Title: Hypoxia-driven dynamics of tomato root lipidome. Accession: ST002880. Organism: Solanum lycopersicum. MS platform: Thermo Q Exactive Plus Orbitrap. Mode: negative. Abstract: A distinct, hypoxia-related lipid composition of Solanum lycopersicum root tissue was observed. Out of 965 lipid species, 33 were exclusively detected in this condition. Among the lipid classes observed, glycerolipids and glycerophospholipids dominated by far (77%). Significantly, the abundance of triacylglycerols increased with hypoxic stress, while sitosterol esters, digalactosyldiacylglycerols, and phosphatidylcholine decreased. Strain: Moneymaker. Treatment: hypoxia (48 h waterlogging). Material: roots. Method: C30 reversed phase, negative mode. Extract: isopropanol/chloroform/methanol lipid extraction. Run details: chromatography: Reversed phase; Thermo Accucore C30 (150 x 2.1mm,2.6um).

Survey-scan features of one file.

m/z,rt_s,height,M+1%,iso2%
113.0235,715,1.3e5,-,-
726.5505,715,1.3e5,49,14
146.9224,715,1.2e5,-,-
100.9245,715,8.0e4,-,-
762.5301,715,7.5e4,50,36
148.9177,715,6.3e4,-,-
758.4979,716,4.3e5,41,10
116.9195,716,3.4e5,-,-
145.9225,716,2.5e5,-,-
767.5315,716,1.8e5,40,17
113.9249,716,1.4e5,-,-
790.5514,716,1.3e5,29,-
112.9459,716,1.0e5,-,-
671.4570,716,6.5e4,-,-
103.0386,717,9.0e4,-,-
112.9878,717,7.1e4,-,-
113.9875,717,2.6e5,-,-
112.9800,718,8.3e4,-,-
101.9323,718,8.1e4,-,-
112.9448,718,9.0e4,-,-
100.9245,718,7.7e4,-,-
100.9321,719,5.6e5,-,-
497.3461,720,9.6e4,25,-
429.3585,721,1.3e5,30,6
113.0233,721,9.0e4,-,-
951.2347,723,1.0e5,90,-
112.9803,724,6.5e4,-,-
100.9321,725,5.2e5,-,-
113.9875,725,2.0e5,-,-
604.4950,725,9.1e4,39,13
145.0859,725,6.2e4,-,-
134.8934,726,2.1e5,-,-
136.8904,728,6.9e4,-,-
134.8936,729,1.8e5,-,-
829.5667,730,2.3e5,26,7
561.5232,730,7.8e4,34,-
113.0228,731,9.0e4,-,-
707.4874,732,1.1e5,41,-
831.5306,732,9.5e4,53,20
845.4282,734,1.1e5,61,23
760.5581,734,8.5e4,-,-
145.0495,735,1.8e5,-,-
116.9196,736,2.8e5,-,-
598.5057,736,2.8e5,42,9
767.5317,736,6.5e4,46,19
117.9350,737,1.9e5,-,-
742.5031,738,2.4e5,44,11
595.4220,738,1.3e5,38,-
666.4933,739,1.4e5,44,-
113.0226,739,1.3e5,-,-
112.9801,739,9.8e4,-,-
112.9808,739,9.0e4,-,-
113.0236,740,1.1e5,-,-
100.9322,741,5.5e5,-,-
405.3376,741,1.5e5,34,-
753.5421,741,5.5e5,50,11
113.9876,741,3.2e5,-,-
664.4777,741,1.7e5,40,-
112.9456,741,1.0e5,-,-
710.4667,741,8.9e4,41,-
146.9226,742,1.2e5,-,-
596.4901,742,1.0e5,44,-
100.9322,743,5.4e5,-,-
117.9350,743,2.0e5,-,-
771.5188,743,1.0e5,-,-
756.5193,744,1.1e5,45,-
113.9876,745,3.0e5,-,-
113.0233,745,1.2e5,-,-
835.5590,745,6.9e4,42,-
113.9249,748,1.2e5,-,-
113.0240,748,7.7e4,-,-
117.9350,748,2.1e5,-,-
113.9875,749,3.7e5,-,-
113.0228,750,1.8e5,-,-
707.4875,750,1.1e5,38,-
756.5635,750,1.1e5,48,-
702.4994,750,8.5e4,-,-
158.9898,750,6.4e4,-,-
859.5347,750,3.1e5,54,21
973.6110,750,2.8e5,57,20
112.9800,750,1.2e5,-,-
116.9195,752,5.2e5,-,-
113.9249,752,2.1e5,-,-
112.9450,753,1.7e5,-,-
231.9314,753,1.6e5,-,-
776.5453,753,1.6e5,46,-
146.9219,753,1.2e5,8,-
149.9358,755,3.2e5,-,-
142.9279,755,2.0e5,-,-
116.9195,755,5.4e5,-,-
145.9225,755,4.6e5,-,-
117.9350,755,3.3e5,-,-
117.9273,755,3.2e5,-,-
226.9781,755,2.8e5,-,-
159.9779,755,2.2e5,-,-
145.9301,755,1.6e5,-,-
101.9323,755,1.3e5,-,-
798.5292,755,9.9e4,54,-
130.9278,755,8.3e4,-,-
212.9104,755,3.8e5,-,-
